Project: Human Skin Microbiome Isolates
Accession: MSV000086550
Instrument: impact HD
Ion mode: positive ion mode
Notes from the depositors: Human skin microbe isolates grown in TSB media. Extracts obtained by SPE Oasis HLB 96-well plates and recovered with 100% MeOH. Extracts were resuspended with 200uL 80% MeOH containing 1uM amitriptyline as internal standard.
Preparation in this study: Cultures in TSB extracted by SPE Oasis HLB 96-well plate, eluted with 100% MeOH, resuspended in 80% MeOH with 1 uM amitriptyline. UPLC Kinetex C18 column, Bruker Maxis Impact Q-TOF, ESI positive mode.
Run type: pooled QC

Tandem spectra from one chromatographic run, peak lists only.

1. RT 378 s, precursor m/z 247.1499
strong (>30%): 124.0569
medium (5-30%): 98.0263 107.0288 120.0495 148.0617 153.0379 154.0481 165.0939
weak (<5%): 70.0266 125.0598

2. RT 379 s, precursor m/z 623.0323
strong (>30%): 477.9851 540.0041 623.0322
medium (5-30%): 331.9428 393.9631 413.9709 415.9654 455.9821 475.9895 558.0134

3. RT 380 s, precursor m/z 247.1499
strong (>30%): 124.0575
medium (5-30%): 98.0257 120.0532 125.0608 148.0606 154.0486 165.0887 172.0901
weak (<5%): 107.0272 153.0411

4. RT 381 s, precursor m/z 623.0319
strong (>30%): 477.9852 540.0038 558.0156 623.0316
medium (5-30%): 331.9431 393.9632 413.9709 415.9662 455.9817 475.9891

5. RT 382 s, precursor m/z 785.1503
strong (>30%): 785.1503
medium (5-30%): 194.9816
weak (<5%): 184.0506 284.9994 299.0512 355.0614 357.0571 359.0220 594.5485 783.1728

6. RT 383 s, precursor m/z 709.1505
strong (>30%): 709.1490
medium (5-30%): 357.0587
weak (<5%): 299.0493 300.0502 355.0600 356.0603 358.0578 430.0834 537.4842 707.1819

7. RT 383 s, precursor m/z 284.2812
strong (>30%): 284.2809
medium (5-30%): 88.0404 102.0580
weak (<5%): 74.0221 83.0501 97.0660 130.0940 158.1277 186.1629 200.1794

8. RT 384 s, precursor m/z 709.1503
strong (>30%): 709.1523
weak (<5%): 223.0458 225.0277 299.0511 355.0569 356.0648 357.0605 431.0797 691.1385 707.1819

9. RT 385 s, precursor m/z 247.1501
strong (>30%): 124.0575
medium (5-30%): 83.0232 98.0260 103.0243 107.0292 120.0499 148.0610 154.0507 165.0890
weak (<5%): 153.0383

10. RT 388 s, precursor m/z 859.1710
strong (>30%): 859.1687
medium (5-30%): 323.0861
weak (<5%): 223.0462 299.0515 301.0458 355.0596 357.0526 619.0934 857.1849

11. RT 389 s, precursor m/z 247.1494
strong (>30%): 124.0574
medium (5-30%): 83.0249 107.0286 120.0510 125.0600 148.0602 154.0469 165.0876
weak (<5%): 70.0263 149.0623

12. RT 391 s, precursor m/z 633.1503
strong (>30%): 633.1497
medium (5-30%): 223.0448 284.9962 286.9943 299.0491 301.0474 355.0593 356.0601 357.0583 361.0170

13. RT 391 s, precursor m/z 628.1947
strong (>30%): 223.0450 284.9959 299.0489 355.0602 356.0613
medium (5-30%): 225.0253 281.0368 357.0580 359.0194 371.0929

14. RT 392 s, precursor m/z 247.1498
strong (>30%): 124.0571
medium (5-30%): 107.0268 120.0501 125.0591 148.0607 154.0448 165.0903 189.0887
weak (<5%): 91.0199 98.0237

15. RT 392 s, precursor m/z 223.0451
strong (>30%): 190.9790 207.0117 208.9911
medium (5-30%): 150.9984 169.0115 191.9802 192.9771 208.0108 209.9933 210.9862

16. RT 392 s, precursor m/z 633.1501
strong (>30%): 633.1503
medium (5-30%): 223.0450 225.0278 284.9958 286.9935 299.0493 301.0466 355.0597 356.0609 357.0581

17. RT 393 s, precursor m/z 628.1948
strong (>30%): 223.0447 284.9957 299.0484 355.0600 356.0610
medium (5-30%): 225.0244 300.0493 357.0583 359.0185 371.0915

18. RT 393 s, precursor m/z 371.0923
strong (>30%): 266.9844 284.9957 299.0485
medium (5-30%): 73.0084 267.9848 268.9643 283.0171 285.9963 286.9921 303.0076

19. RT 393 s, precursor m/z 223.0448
strong (>30%): 190.9796 207.0121 208.9918
medium (5-30%): 150.9980 169.0111 191.9800 196.9541 208.0121 209.9923 210.9889

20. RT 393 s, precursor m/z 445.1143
strong (>30%): 149.0184 167.0309 225.0245 341.0064 359.0188 360.0186
medium (5-30%): 73.0081 147.0389 324.9747 342.9881

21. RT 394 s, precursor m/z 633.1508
strong (>30%): 633.1501
medium (5-30%): 223.0450 225.0298 284.9960 286.9944 299.0490 301.0476 355.0604 356.0607 357.0583

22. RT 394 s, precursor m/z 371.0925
strong (>30%): 266.9837 284.9956 299.0485
medium (5-30%): 73.0086 268.9636 283.0171 285.9962 286.9939 300.0491 303.0063

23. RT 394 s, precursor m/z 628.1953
strong (>30%): 223.0449 284.9960 299.0489 355.0599 356.0608
medium (5-30%): 225.0247 300.0496 357.0577 359.0189 371.0917

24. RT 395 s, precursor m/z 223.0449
strong (>30%): 190.9791 207.0119 208.9919
medium (5-30%): 150.9976 169.0108 191.9794 196.9529 208.0123 209.9924 210.9897

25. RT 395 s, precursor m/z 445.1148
strong (>30%): 73.0088 147.0388 149.0182 167.0312 225.0245 341.0054 342.9872 359.0205 360.0194
medium (5-30%): 361.0177

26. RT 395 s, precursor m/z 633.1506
strong (>30%): 633.1506
medium (5-30%): 223.0456 225.0282 284.9961 286.9939 299.0497 301.0475 355.0603 356.0614 357.0586

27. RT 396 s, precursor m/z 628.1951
strong (>30%): 223.0448 225.0250 284.9960 299.0488 355.0601 356.0608
medium (5-30%): 300.0495 357.0583 359.0190 371.0918

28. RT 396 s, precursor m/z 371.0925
strong (>30%): 266.9843 268.9643 284.9962 299.0490
medium (5-30%): 73.0088 281.0382 283.0173 285.9953 286.9943 303.0073

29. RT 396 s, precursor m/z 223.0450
strong (>30%): 190.9792 207.0119 208.9919
medium (5-30%): 150.9985 169.0108 191.9798 192.9788 208.0122 209.9914 210.9906

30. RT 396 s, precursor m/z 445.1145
strong (>30%): 73.0089 149.0183 167.0309 225.0243 341.0080 342.9868 359.0199
medium (5-30%): 147.0394 360.0192 361.0152

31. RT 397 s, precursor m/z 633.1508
strong (>30%): 633.1501
medium (5-30%): 223.0446 225.0266 284.9964 286.9947 299.0488 301.0471 355.0604 356.0613 357.0583

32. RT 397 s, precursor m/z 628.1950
strong (>30%): 223.0450 225.0247 284.9961 299.0490 355.0604 356.0611
medium (5-30%): 281.0368 300.0496 357.0587 359.0191

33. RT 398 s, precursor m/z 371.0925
strong (>30%): 266.9839 268.9639 284.9963 299.0493
medium (5-30%): 73.0094 91.0230 149.0172 167.0312 285.9942 300.0490

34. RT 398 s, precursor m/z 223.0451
strong (>30%): 190.9793 207.0114 208.9917
medium (5-30%): 170.9903 189.0020 194.9729 196.9522 208.0152 209.9951 210.9888

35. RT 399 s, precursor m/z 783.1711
strong (>30%): 783.1707
medium (5-30%): 223.0436 299.0491 355.0621 356.0592 357.0581
weak (<5%): 194.9829 301.0457 429.0790 430.0854

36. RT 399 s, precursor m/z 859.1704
strong (>30%): 859.1697
weak (<5%): 356.0606 357.0464 359.0206 360.0202 361.0170 371.0969 415.0321 416.0365 857.1956

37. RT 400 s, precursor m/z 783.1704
strong (>30%): 783.1698
medium (5-30%): 223.0448 299.0478 355.0614 356.0600 357.0581
weak (<5%): 194.9823 224.0447 225.0403 301.0477

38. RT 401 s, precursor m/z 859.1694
strong (>30%): 859.1689
weak (<5%): 284.9973 299.0535 355.0604 357.0409 359.0290 360.0170 361.0215 415.0330 416.0272

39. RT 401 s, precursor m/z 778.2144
strong (>30%): 223.0445 299.0480 355.0595 356.0609
medium (5-30%): 284.9949 357.0595 359.0190 371.0919 429.0831 430.0813

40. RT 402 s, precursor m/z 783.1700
strong (>30%): 783.1703
medium (5-30%): 223.0449 355.0579 356.0602 357.0582
weak (<5%): 194.9810 299.0483 301.0468 359.0192 431.0801

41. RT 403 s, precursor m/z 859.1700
strong (>30%): 859.1693
weak (<5%): 223.0434 299.0514 301.0507 355.0607 357.0401 359.0243 360.0205 417.0293 857.1936

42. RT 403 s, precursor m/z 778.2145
strong (>30%): 223.0450 299.0494 355.0598 356.0622
medium (5-30%): 284.9937 300.0495 357.0589 359.0179 429.0812 430.0836

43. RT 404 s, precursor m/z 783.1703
strong (>30%): 783.1695
medium (5-30%): 355.0622 356.0610 357.0588 781.2070
weak (<5%): 194.9821 223.0450 225.0316 299.0486 359.0190

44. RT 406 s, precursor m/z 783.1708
strong (>30%): 194.9817 783.1732
medium (5-30%): 184.0498 223.0446 355.0599 357.0579 359.0168 593.5508 781.1976
weak (<5%): 356.0640

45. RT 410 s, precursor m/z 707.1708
strong (>30%): 707.1700
medium (5-30%): 223.0451 299.0489 301.0458 355.0598 356.0605 357.0588 359.0178 360.0180 361.0178

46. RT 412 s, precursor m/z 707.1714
strong (>30%): 707.1705
medium (5-30%): 223.0448 284.9953 299.0488 301.0469 355.0600 356.0611 357.0585 359.0188 361.0168

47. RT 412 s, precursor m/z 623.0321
strong (>30%): 477.9858 540.0034 558.0154 623.0314
medium (5-30%): 331.9424 393.9628 413.9700 415.9654 455.9830 475.9882

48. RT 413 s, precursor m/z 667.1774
strong (>30%): 341.0081 359.0190 360.0197
medium (5-30%): 149.0188 167.0313 225.0243 239.0777 355.0599 361.0176 429.0822

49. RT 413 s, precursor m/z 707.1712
strong (>30%): 707.1707
medium (5-30%): 223.0449 284.9957 299.0494 301.0472 355.0602 356.0607 357.0585 359.0193 361.0175

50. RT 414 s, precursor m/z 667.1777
strong (>30%): 359.0188 360.0192
medium (5-30%): 149.0185 167.0311 225.0242 239.0776 284.9959 341.0073 355.0602 361.0169

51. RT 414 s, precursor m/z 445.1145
strong (>30%): 149.0187 167.0316 225.0241 341.0081 359.0184 360.0196
medium (5-30%): 73.0089 147.0385 342.9880 361.0190

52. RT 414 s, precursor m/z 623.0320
strong (>30%): 477.9850 540.0040 558.0150 623.0318
medium (5-30%): 331.9432 393.9630 413.9695 415.9657 455.9825 475.9904

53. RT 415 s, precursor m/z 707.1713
strong (>30%): 707.1705
medium (5-30%): 223.0448 284.9958 299.0494 301.0474 355.0599 356.0608 357.0585 359.0182 361.0171

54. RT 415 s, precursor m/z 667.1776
strong (>30%): 341.0071 359.0189 360.0197
medium (5-30%): 149.0184 167.0309 225.0242 239.0775 284.9961 355.0596 429.0818

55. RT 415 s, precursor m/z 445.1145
strong (>30%): 147.0395 149.0183 167.0312 225.0241 341.0053 359.0178 360.0186
medium (5-30%): 73.0090 207.0121 342.9878

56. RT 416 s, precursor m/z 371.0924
strong (>30%): 266.9836 268.9628 284.9948 299.0482
medium (5-30%): 73.0090 91.0231 267.9847 269.9635 283.0179 285.9975

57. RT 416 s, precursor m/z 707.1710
strong (>30%): 707.1710
medium (5-30%): 223.0451 284.9960 299.0499 301.0474 355.0608 356.0613 357.0584 359.0191 361.0172

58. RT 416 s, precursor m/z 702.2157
strong (>30%): 223.0448 284.9958 299.0488 355.0604 356.0608 359.0189
medium (5-30%): 225.0251 357.0582 371.0920 429.0818

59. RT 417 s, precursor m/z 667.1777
strong (>30%): 341.0069 359.0188 360.0194
medium (5-30%): 149.0185 167.0316 225.0244 239.0772 284.9962 355.0602 429.0821

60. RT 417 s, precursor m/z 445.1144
strong (>30%): 149.0186 167.0312 225.0236 341.0087 342.9899 359.0186
medium (5-30%): 73.0087 147.0388 360.0196 361.0154
